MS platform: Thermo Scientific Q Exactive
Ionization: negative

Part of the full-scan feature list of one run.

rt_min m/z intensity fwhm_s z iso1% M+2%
3.06 248.034 8.9e4 24 - - -
3.07 180.077 2.3e5 10 - - -
3.07 116.050 9.0e4 22 - - -
3.07 160.842 5.4e5 6 - - -
3.07 162.839 5.4e5 5 - - -
3.07 201.802 1.9e5 4 - - -
3.07 164.836 1.7e5 5 - - -
3.07 155.865 9.9e4 9 - - -
3.07 193.815 9.0e4 7 - - -
3.07 203.092 9.0e4 13 - - -
3.07 201.025 7.6e4 27 - - -
3.08 130.087 5.4e5 36 - - -
3.08 216.051 2.7e5 33 - - -
3.08 98.967 2.2e5 27 - - -
3.08 371.104 9.8e4 23 - - -
3.08 95.025 5.1e5 31 - - -
3.08 100.004 2.8e5 19 - - -
3.08 226.083 8.5e4 15 - - -
3.09 273.066 2.7e5 11 - - -
3.09 111.020 9.1e4 35 - - -
3.09 259.039 8.2e4 9 - - -
3.09 173.004 4.5e5 27 - - -
3.09 272.034 1.4e5 10 - - -
3.09 341.032 1.2e5 9 - - -
3.09 128.035 9.6e4 40 - - -
3.09 105.038 7.6e4 25 - - -
3.09 166.018 7.4e4 24 - - -
3.10 153.868 1.6e5 9 - - -
3.10 105.989 1.2e5 11 - - -
3.10 220.971 8.0e4 21 - - -
3.10 274.050 7.5e4 7 - - -
3.10 166.983 7.7e4 25 - - -
3.11 256.039 1.1e5 8 - - -
3.11 202.035 9.7e4 20 - - -
3.12 175.001 1.6e5 29 - - -
3.12 865.500 7.8e4 11 - - -
3.12 300.067 8.5e4 25 - - -
3.13 769.501 7.6e4 15 - - -
3.15 389.538 8.4e4 4 - - -
3.18 389.040 7.7e4 7 - - -
3.19 389.533 9.1e4 6 - - -
3.19 112.971 8.6e4 24 - - -
3.20 204.066 4.5e5 22 1 13 -
3.20 173.043 1.5e5 19 - - -
3.21 138.019 4.6e5 69 - - -
3.21 241.073 2.0e5 11 - - -
3.21 208.061 7.7e4 25 - - -
3.21 159.056 2.5e5 22 - - -
3.21 116.071 2.4e5 38 - - -
3.24 108.996 2.4e5 33 - - -
3.24 169.017 1.1e5 39 - - -
3.25 112.985 1.2e5 100 - - -
3.25 303.146 1.3e5 25 - - -
3.26 239.032 8.6e4 32 - - -
3.26 242.078 7.8e4 26 - - -
3.26 142.020 7.6e4 39 - - -
3.26 225.051 9.8e4 25 - - -
3.27 250.981 1.6e5 12 - - -
3.28 227.067 9.0e4 26 - - -
3.28 305.056 1.9e5 16 - - -
3.28 293.028 1.2e5 11 - - -
3.29 313.099 1.2e5 12 - - -
3.31 208.934 1.2e5 13 - - -
3.33 254.080 2.9e5 21 - - -
3.33 256.077 9.6e4 22 - - -
3.33 196.994 8.9e4 29 - - -
3.33 250.001 1.1e5 26 - - -
3.34 172.957 1.2e5 32 - - -
3.37 156.990 1.7e5 46 - - -
3.39 890.588 1.1e5 39 - - -
3.39 767.542 7.5e4 24 - - -
3.43 261.001 7.5e4 8 - - -
3.44 121.040 9.4e4 16 - - -
3.45 76.970 2.1e5 35 - - -
3.45 174.059 7.8e4 9 - - -
3.46 867.592 2.5e5 38 - - -
3.47 892.605 2.3e5 37 1 59 -
3.48 866.588 4.9e5 42 - - -
3.48 817.577 4.2e5 35 1 31 -
3.48 838.559 1.8e5 40 1 52 -
3.48 843.551 1.3e5 36 - - -
3.51 869.608 5.1e5 37 1 27 -
3.51 844.605 1.8e5 36 - - -
3.51 157.997 1.0e5 7 - - -
3.51 158.123 7.8e4 11 - - -
3.51 96.009 8.7e4 58 - - -
3.53 845.608 9.5e4 22 - - -
3.55 840.531 4.0e5 21 1 54 -
3.55 868.562 1.1e5 35 - - -
3.55 820.564 8.3e4 17 - - -
3.55 792.530 4.5e5 13 1 47 34
3.55 842.546 2.4e5 42 - - -
3.56 157.998 9.9e4 1 - - -
3.59 844.560 4.6e5 18 1 57 43
3.60 158.126 9.5e4 2 - - -
3.62 278.974 8.1e4 16 - - -
3.63 276.977 2.0e5 16 - - -
3.63 241.012 7.5e4 9 - - -
3.64 265.037 8.8e4 11 - - -
3.67 179.038 4.4e5 2 - - -
